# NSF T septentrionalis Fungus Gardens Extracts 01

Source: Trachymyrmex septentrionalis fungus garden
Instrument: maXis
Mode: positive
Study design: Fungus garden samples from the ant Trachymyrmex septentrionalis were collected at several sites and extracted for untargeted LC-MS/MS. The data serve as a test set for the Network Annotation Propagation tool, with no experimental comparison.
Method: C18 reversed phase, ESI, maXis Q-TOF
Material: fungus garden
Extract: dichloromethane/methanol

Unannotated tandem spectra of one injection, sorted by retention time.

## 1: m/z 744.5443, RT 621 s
744.543 100
251.095 33
546.523 29
742.511 24
290.142 20
252.275 19
308.148 18
244.156 16
208.201 15
181.116 14

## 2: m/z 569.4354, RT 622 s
363.270 100
569.437 83
283.285 19
364.267 17
251.140 14
219.173 13
231.181 13
287.142 12
199.109 12
513.365 12

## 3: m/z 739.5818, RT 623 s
308.150 100
309.156 22
288.125 17
306.131 15
262.139 12
244.134 11
280.156 11
272.130 10
216.137 9
290.138 8

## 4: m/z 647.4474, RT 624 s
647.455 100
213.078 55
474.301 36
535.334 33
475.308 28
214.079 24
587.429 22
211.061 19
537.362 17
589.437 17

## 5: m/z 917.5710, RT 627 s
639.275 100
638.269 37
640.283 35
917.562 31
641.286 14
580.259 11
889.581 10
175.154 10
545.243 9
501.141 9

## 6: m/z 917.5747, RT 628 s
639.283 100
917.577 92
638.275 43
640.281 36
641.289 18
579.256 17
611.305 11
915.547 10
594.271 8
889.599 8

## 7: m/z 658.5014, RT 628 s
658.497 100
656.486 47
546.373 23
547.380 10
544.354 9
225.077 8
432.253 6
429.368 6
545.368 5
432.225 5

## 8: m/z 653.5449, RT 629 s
262.109 100
264.121 95
265.121 38
282.135 33
193.087 27
220.096 25
280.114 22
190.121 19
520.358 19
236.128 16

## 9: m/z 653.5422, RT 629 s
264.122 100
262.108 47
282.135 28
192.134 24
544.353 15
265.125 13
190.125 12
280.114 12
220.094 10
216.105 10

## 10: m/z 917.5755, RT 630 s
639.280 100
917.580 46
638.274 29
640.281 28
611.284 9
641.279 7
901.538 7
565.234 5
890.583 5
605.240 4

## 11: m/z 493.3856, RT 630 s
381.263 100
493.389 62
269.136 36
382.255 24
261.070 18
319.814 16
191.040 15
270.135 14
353.362 12
363.193 12

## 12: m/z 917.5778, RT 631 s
639.279 100
917.576 63
640.282 62
638.277 45
641.286 15
565.247 10
493.221 9
580.251 8
611.288 7
579.258 7

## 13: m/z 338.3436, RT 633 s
256.263 100
264.160 14
255.152 9
191.081 9
257.275 9
259.766 7
224.120 5

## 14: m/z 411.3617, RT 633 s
275.272 100
187.110 40
181.099 33
300.235 33
282.225 32
353.313 31
175.116 31
312.037 30
225.112 28
293.105 26

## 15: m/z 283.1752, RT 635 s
228.896 100
256.892 56
233.902 52
215.896 51
230.864 50
246.902 50
220.874 43
174.862 42
214.114 41
230.895 36

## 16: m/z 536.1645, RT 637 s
299.061 100
281.054 42
344.973 33
282.282 28
326.963 23
300.073 21
301.060 19
416.040 15
359.021 15
415.038 13

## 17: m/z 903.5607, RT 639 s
903.554 100
625.261 71
607.260 39
608.256 38
624.241 31
626.269 30
593.259 28
609.268 26
901.571 25
537.250 24

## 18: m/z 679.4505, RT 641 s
511.265 100
567.325 99
623.386 50
455.191 22
677.591 22
679.441 21
251.117 20
551.311 20
210.975 19
283.121 19

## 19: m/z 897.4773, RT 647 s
563.227 100
619.288 67
675.348 48
620.297 37
564.224 29
676.354 19
219.172 17
415.169 16
206.126 15
565.227 14

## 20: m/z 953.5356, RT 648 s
563.226 100
731.412 50
675.352 50
619.285 37
564.226 35
732.425 32
620.307 25
711.277 14
676.354 13
267.118 13

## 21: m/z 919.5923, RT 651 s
919.590 100
641.291 80
640.283 21
642.293 18
608.251 11
581.279 11
578.242 8
887.538 7
639.977 7
492.253 7

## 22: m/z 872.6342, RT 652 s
870.620 100
431.218 90
595.256 89
812.579 87
380.164 83
596.253 82
438.256 76
269.178 71
282.157 67
331.175 67

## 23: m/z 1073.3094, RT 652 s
355.070 100
429.089 82
299.064 74
356.066 49
359.030 44
357.065 35
445.116 27
362.029 26
342.020 25
371.096 21

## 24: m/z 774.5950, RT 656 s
511.359 100
774.590 74
555.414 35
355.062 30
341.015 20
303.014 19
429.092 19
717.533 18
603.529 17
705.553 16

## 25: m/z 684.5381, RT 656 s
239.058 100
221.044 41
496.264 26
257.065 25
241.071 21
681.572 21
195.064 21
242.147 18
503.415 15
254.260 15

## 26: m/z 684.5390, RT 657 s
239.058 100
221.043 21
608.380 20
240.059 17
223.063 14
684.535 12
410.217 12
219.170 12
475.018 11
381.229 10

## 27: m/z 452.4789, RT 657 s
452.485 100
447.000 11
200.114 10
187.029 10
341.133 6

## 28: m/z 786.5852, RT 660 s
786.587 100
784.584 20
605.550 10
678.430 9
609.425 9
318.135 8
251.103 8
333.153 7
501.311 7
628.506 7

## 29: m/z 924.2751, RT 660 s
922.010 100
355.069 86
359.029 43
356.072 36
429.090 36
371.102 30
299.061 29
357.069 22
341.019 20
430.088 19

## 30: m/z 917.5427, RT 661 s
917.543 100
534.230 62
621.233 60
639.247 44
899.530 40
620.257 37
840.511 35
901.531 32
533.218 23
555.359 22
